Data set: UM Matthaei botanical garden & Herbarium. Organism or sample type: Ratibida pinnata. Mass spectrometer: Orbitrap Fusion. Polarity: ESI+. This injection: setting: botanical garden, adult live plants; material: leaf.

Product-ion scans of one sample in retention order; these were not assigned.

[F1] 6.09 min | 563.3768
strong (>30%): 177.0884 207.0990 223.1304 253.1408
medium (5-30%): 193.1190 283.1511 299.1828 315.0866 329.1928
weak (<5%): 369.2269

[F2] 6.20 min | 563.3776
strong (>30%): 177.0883 207.0990 223.1302 253.1408
medium (5-30%): 193.1197 283.1515 299.1815 329.1935
weak (<5%): 59.0500 369.2254

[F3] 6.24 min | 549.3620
strong (>30%): 163.0728 177.0885 207.0991 223.1306 253.1409
medium (5-30%): 193.1194 209.1142 239.1257 269.1352 315.1782

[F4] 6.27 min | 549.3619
strong (>30%): 163.0727 177.0884 207.0989 223.1304 253.1404
medium (5-30%): 209.1141 239.1250 269.1360 283.1519 315.1773

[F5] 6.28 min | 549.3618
strong (>30%): 177.0883 207.0989 223.1305 253.1406
medium (5-30%): 163.0727 193.1196 239.1255 269.1355 283.1508 315.1781

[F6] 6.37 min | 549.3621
strong (>30%): 163.0727 177.0884 207.0991 223.1304 253.1408
medium (5-30%): 209.1147 239.1253 269.1362 283.1508 315.1778

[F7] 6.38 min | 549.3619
strong (>30%): 163.0726 177.0884 207.0991 223.1301 253.1407
medium (5-30%): 209.1148 239.1251 269.1371 283.1510 315.1778

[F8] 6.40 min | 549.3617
strong (>30%): 163.0726 177.0884 207.0990 223.1301 253.1410
medium (5-30%): 193.1201 209.1149 239.1254 269.1358 315.1768

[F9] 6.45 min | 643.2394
strong (>30%): 313.0707
medium (5-30%): 295.0607 337.0698 361.0704 379.0799 397.0919 415.1040 625.2267 643.2377
weak (<5%): 283.0602

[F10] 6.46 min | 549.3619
strong (>30%): 163.0726 177.0885 207.0990 223.1307 253.1409
medium (5-30%): 193.1200 239.1253 269.1355 283.1528 315.1782

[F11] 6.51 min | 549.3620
strong (>30%): 163.0728 177.0884 207.0992 223.1300 253.1409
medium (5-30%): 193.1203 209.1146 239.1242 269.1360 283.1510

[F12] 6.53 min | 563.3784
strong (>30%): 177.0884 207.0990 223.1302 253.1407
medium (5-30%): 193.1197 283.1517 329.1931
weak (<5%): 131.1067 299.1821 369.2253

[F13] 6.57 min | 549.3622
strong (>30%): 163.0726 177.0884 207.0991 223.1302 253.1411
medium (5-30%): 179.1033 193.1197 239.1257 269.1359 283.1512

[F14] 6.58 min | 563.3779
strong (>30%): 177.0884 207.0990 223.1302 253.1407
medium (5-30%): 193.1196 283.1516 299.1817 329.1933
weak (<5%): 131.1069 369.2243

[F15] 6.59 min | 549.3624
strong (>30%): 163.0730 177.0884 207.0989 223.1304 253.1411
medium (5-30%): 193.1192 209.1147 239.1243 269.1349 283.1513

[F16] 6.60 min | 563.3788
strong (>30%): 177.0884 207.0991 223.1302 253.1408
medium (5-30%): 193.1201 283.1516 329.1926
weak (<5%): 251.1254 299.1833 369.2242

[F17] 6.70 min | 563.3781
strong (>30%): 177.0884 207.0989 223.1302 253.1406
medium (5-30%): 131.1077 193.1198 283.1505 329.1932
weak (<5%): 298.8024 385.8947

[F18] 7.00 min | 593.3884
strong (>30%): 177.0885 207.0990 223.1300 253.1409
medium (5-30%): 104.1038 193.1197 283.1519 299.1822 329.1932 335.6659

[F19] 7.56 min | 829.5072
strong (>30%): 184.0735 519.2929 703.4029 743.4348 783.4654 829.5107
medium (5-30%): 591.3152 701.4285 741.4528 811.5016

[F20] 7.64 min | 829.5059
strong (>30%): 184.0735 519.2924 703.4023 783.4644 829.5084
medium (5-30%): 185.0769 701.4211 741.4538 743.4312 811.4928

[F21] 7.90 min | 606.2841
strong (>30%): 606.2839
medium (5-30%): 459.2179 519.2389 546.2613 547.2706 574.2574
weak (<5%): 505.2630 531.2414 578.2924 591.2603

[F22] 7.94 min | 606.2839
strong (>30%): 606.2837
medium (5-30%): 459.2174 519.2383 546.2612 547.2706 574.2570
weak (<5%): 505.2612 531.2374 578.2923 591.2600

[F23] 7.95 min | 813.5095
strong (>30%): 184.0735 813.5121
medium (5-30%): 185.0775 519.2940 535.2886
weak (<5%): 81.0703 86.0970 121.1010 135.1168 317.2096

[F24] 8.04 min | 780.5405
strong (>30%): 184.0734
medium (5-30%): 688.4547
weak (<5%): 124.9997 262.2539

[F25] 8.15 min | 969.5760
strong (>30%): 659.3616 731.3816 883.5032 951.5634 969.5751
medium (5-30%): 347.0949 363.0896 535.1636 547.2358 801.4599

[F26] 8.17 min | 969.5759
strong (>30%): 347.0947 659.3627 731.3821 883.5029 951.5656 969.5749
medium (5-30%): 363.0900 535.1642 547.2362 843.4719

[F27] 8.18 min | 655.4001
strong (>30%): 509.3062 595.3789 655.3995
medium (5-30%): 577.2459
weak (<5%): 207.0990 253.1401 477.2788 507.3262 637.2654 637.5962

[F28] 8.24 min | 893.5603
strong (>30%): 893.5594
medium (5-30%): 397.2563 519.2928 615.3372 719.3986
weak (<5%): 223.0945 335.2582 441.1727 719.5226 735.4315

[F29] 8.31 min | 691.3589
strong (>30%): 223.1301 691.3578
medium (5-30%): 177.0883 193.1197 207.0989 253.1407 269.1720 295.1877 481.2565
weak (<5%): 635.2950

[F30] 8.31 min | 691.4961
strong (>30%): 177.0883 193.1197 223.1301 253.1406
medium (5-30%): 207.0989 265.1768 269.1720 295.1877 341.2298 481.2562

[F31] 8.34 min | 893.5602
strong (>30%): 893.5598
medium (5-30%): 397.2554 441.1746 519.2917 615.3358 719.3983
weak (<5%): 184.0737 223.0943 457.2051 735.4270
